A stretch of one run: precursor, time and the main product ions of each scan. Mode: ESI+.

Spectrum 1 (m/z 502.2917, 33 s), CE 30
261.1914(100)
155.3783(98)
123.6010(90)
380.3893(84)
140.0022(82)
59.6222(79)
72.2855(75)
60.6599(71)
63.4596(70)
50.5135(68)

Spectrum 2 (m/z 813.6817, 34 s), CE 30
373.1665(100)
344.2618(96)
403.9755(92)
564.0191(91)
171.8945(88)
62.9164(69)
61.9426(68)

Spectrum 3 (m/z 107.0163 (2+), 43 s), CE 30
62.9906(100)
91.0546(44)
79.0547(39)
60.0451(23)
105.0701(23)
107.0163(19)
109.0649(18)
80.0500(10)
119.0605(9)
78.9675(4)
89.0424(4)
65.0392(4)
88.0396(4)
61.0114(3)

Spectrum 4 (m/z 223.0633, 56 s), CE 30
149.0233(100)
177.9561(10)
155.9746(9)
57.0707(9)
165.0544(8)
200.9723(8)
156.9826(5)
150.0268(4)
167.0337(4)
223.0628(3)

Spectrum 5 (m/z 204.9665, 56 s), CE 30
149.0233(100)
57.0706(43)
181.9507(3)

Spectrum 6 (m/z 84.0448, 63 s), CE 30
84.0448(100)
56.0503(23)
55.0550(2)
53.0030(1)
67.0549(1)
57.0342(1)

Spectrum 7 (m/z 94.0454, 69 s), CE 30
71.0296(100)
80.0347(12)
72.0282(6)
78.0373(6)
62.0243(4)

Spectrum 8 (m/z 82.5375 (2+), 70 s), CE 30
71.0297(100)
80.0349(49)
59.5218(30)
68.5270(19)
71.5303(14)
100.0247(9)
72.0284(8)
80.5354(8)
82.5375(5)
58.9985(4)
81.0335(4)
60.0221(4)

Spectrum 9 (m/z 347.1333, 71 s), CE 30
253.0192(100)
235.0086(36)
254.0214(12)
276.0356(8)
236.0105(5)
309.0826(5)
258.0244(3)

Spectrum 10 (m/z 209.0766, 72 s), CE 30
186.0612(100)
204.0717(37)
176.0768(19)
158.0661(14)
187.0627(12)
84.9602(9)
162.9936(9)
146.0298(7)
209.0769(6)
205.0733(4)
168.0501(4)
164.0403(4)
185.0295(3)

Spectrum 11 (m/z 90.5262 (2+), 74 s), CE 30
56.9656(100)
71.0297(75)
80.0349(43)
76.5157(38)
67.5105(32)
88.0236(19)
72.0814(15)
79.0184(12)
59.5218(8)
85.5208(8)
68.5270(7)
100.0246(7)
58.5053(5)
82.5376(5)

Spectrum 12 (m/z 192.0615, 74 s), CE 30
128.0193(100)
146.0298(32)
110.0089(10)
129.0204(7)
100.0247(7)
151.0352(5)
118.0351(4)
132.0655(3)

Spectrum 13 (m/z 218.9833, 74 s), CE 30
218.9835(100)
190.9886(7)
200.9721(4)
191.9903(1)

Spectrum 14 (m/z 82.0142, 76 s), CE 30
71.0297(100)
80.0349(56)
58.9985(4)
82.0142(3)

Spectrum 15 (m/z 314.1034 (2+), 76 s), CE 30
162.0760(100)
62.0608(21)
109.0286(14)
144.0654(11)
298.1609(10)
81.0340(9)
297.1769(8)
142.0263(7)
72.0450(6)
163.0797(6)
126.0551(5)
124.0158(4)
127.0390(4)
84.0449(4)

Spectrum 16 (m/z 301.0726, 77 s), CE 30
283.1617(100)
284.1444(86)
301.0731(76)
245.0782(69)
283.0621(25)
285.1244(12)
171.0054(11)
265.1503(9)
205.1035(8)
266.1356(7)
238.1396(7)
84.0813(4)
187.0920(3)
254.1347(3)

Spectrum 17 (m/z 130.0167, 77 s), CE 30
84.0813(100)
84.0449(21)
85.0845(4)

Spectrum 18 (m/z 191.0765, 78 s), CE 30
191.0766(100)
149.0230(1)
128.0192(1)
130.0861(1)
84.0812(1)
60.0815(1)
131.0901(1)

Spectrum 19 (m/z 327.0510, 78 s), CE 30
191.0765(100)
192.0800(4)

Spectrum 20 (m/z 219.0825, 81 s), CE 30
219.0828(100)
159.0505(58)
177.0611(36)
133.0372(13)
62.9824(9)
86.9935(7)
146.0689(5)
160.0842(5)
202.0565(5)
82.9453(5)
117.0425(5)
84.0813(3)
176.1160(2)

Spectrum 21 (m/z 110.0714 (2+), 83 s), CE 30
110.0716(100)
83.0609(39)
93.0452(28)
69.0705(20)
55.0550(8)
87.0045(7)
82.0657(6)
56.0502(4)
67.0548(4)
68.0502(4)
81.0454(3)
82.0531(2)
88.0236(2)
96.0098(2)

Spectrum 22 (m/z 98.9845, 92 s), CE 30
98.9845(100)
58.0295(1)
69.0342(1)

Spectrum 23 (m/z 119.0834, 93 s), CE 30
59.0737(100)
58.0659(66)

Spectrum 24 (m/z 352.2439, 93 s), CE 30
118.0865(100)
235.1653(7)
119.0901(3)

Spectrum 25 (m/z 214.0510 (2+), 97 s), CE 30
74.0065(100)
120.0115(49)
179.0485(48)
60.0815(34)
146.5246(32)
76.0221(32)
162.0218(31)
233.0589(29)
130.0499(29)
111.0555(22)
84.0449(18)
130.5387(16)
177.0328(15)
170.1288(15)

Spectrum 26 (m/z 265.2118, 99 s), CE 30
134.1176(100)
102.0917(4)
135.1212(3)

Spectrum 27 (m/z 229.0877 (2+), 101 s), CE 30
185.0982(100)
60.0815(95)
169.0608(45)
186.1066(42)
126.0249(31)
155.5613(29)
205.9275(24)
229.0870(19)
125.0168(19)
58.0659(19)
127.0326(18)
59.0738(16)
211.9409(14)
206.8907(14)

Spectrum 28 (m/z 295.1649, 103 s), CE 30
158.1176(100)
94.0656(15)
159.1215(4)

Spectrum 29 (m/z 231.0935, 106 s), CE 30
127.0326(100)
186.1061(49)
60.0816(40)
187.1095(10)
128.0366(9)
129.0283(5)

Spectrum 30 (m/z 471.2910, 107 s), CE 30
236.1492(100)
237.1524(6)

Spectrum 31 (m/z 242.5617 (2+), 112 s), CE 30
76.0399(100)
179.0485(68)
162.0220(35)
74.0065(27)
308.0916(23)
76.0222(22)
130.0500(20)
233.0587(20)
128.0707(19)
84.0451(12)
235.0204(9)
131.0451(9)
177.0329(8)
145.0972(7)

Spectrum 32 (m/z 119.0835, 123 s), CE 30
72.0814(100)
73.0847(8)
55.0551(8)

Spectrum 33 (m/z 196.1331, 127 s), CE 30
196.1335(100)
58.0660(1)

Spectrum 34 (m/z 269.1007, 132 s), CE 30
136.0619(100)
137.0662(10)

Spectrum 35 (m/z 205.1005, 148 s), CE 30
149.0233(100)
57.0707(43)
60.0815(7)
85.0289(6)
146.0271(5)
150.0267(5)

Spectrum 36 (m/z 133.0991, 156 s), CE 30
86.0969(100)
87.1002(11)
69.0705(8)

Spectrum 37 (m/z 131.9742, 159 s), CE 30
86.0969(100)
69.0706(7)

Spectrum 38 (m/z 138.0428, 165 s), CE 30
110.0353(100)
94.0404(73)
119.0352(72)
81.0704(45)

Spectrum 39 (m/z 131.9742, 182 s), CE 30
86.0969(100)

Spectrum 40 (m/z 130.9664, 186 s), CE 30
86.0968(100)
84.0449(10)

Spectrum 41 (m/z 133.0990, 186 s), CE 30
86.0969(100)
87.1002(10)

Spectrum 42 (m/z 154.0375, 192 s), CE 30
110.0351(100)
128.0455(20)
113.9640(9)
136.0135(7)
111.0387(6)
72.9376(4)
131.9744(4)

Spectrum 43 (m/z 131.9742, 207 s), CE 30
86.0969(100)
69.0705(3)

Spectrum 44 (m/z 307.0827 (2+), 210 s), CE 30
84.0449(100)
130.0500(84)
76.0397(30)
177.0333(28)
231.0442(26)
179.0485(20)
235.0205(17)
92.6722(7)
355.0744(6)
162.0221(6)
257.0774(5)
209.0051(5)
243.0436(5)
226.9535(5)

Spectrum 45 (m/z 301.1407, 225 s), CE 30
301.1412(100)
86.0967(12)
204.0318(11)
106.9808(9)
61.9246(7)

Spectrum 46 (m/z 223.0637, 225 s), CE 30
149.0233(100)
165.0545(13)
57.0706(9)
200.9724(7)
155.9747(6)
177.9563(6)
58.0659(5)
121.0650(4)
150.0270(4)
93.0705(4)
167.0338(4)
156.9827(3)
178.1227(3)

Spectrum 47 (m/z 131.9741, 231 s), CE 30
86.0968(100)

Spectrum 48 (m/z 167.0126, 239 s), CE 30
149.0234(100)
120.0810(57)
84.9602(21)
121.0840(7)
102.9705(6)
120.9811(5)
139.0864(5)
150.0270(5)
138.0552(5)
149.0710(4)
108.0450(4)
121.0653(3)
140.0702(3)
107.0859(3)

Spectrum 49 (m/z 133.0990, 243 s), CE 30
86.0969(100)
87.1001(10)

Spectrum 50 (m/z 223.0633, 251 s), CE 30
149.0233(100)
165.0545(10)
57.0706(9)
155.9746(7)
200.9725(7)
177.9564(6)
167.0339(5)
150.0265(4)
58.0659(4)
156.9827(3)
223.0619(3)
93.0700(3)
121.0647(3)

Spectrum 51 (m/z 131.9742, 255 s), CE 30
86.0969(100)
72.9377(5)
113.9639(3)

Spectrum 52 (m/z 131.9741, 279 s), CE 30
86.0969(100)
72.9377(7)
113.9638(4)
131.9743(4)
90.9481(3)

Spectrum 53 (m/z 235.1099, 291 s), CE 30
235.1101(100)
131.9742(9)
211.9409(6)
113.9638(5)
104.1073(5)

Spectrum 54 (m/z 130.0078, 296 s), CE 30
84.0448(100)
84.0812(5)
69.0705(4)

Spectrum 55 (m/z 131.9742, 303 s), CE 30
86.0969(100)
72.9377(7)
131.9743(4)
113.9638(4)
90.9481(4)
69.0705(3)

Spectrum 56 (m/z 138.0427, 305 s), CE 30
110.0354(100)
95.0859(77)
81.0703(46)
110.0602(45)
119.0352(45)
56.9656(36)

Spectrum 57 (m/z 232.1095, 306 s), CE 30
232.1097(100)
232.0607(1)
232.1577(1)

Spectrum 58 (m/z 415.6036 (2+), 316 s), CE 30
112.0508(100)
136.0617(53)
81.0340(9)
192.0768(8)
113.0543(4)
332.0757(4)

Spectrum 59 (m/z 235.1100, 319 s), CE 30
235.1100(100)
211.9409(7)
131.9744(7)
104.1073(5)
70.0658(5)
177.0545(4)
113.9636(3)
188.9242(2)

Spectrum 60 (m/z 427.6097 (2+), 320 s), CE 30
112.0508(100)
136.0617(83)
216.0879(23)
81.0340(11)
113.0543(4)
332.0768(4)
137.0661(3)

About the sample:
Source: Mus musculus
Instrument: Thermo Q Exactive Orbitrap
Sample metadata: time: day 21 after surgery; method: positive mode; strain: C57BL/6; material: kidney; treatment: unilateral ischemia-reperfusion (UIR); surgery: UIR
Project: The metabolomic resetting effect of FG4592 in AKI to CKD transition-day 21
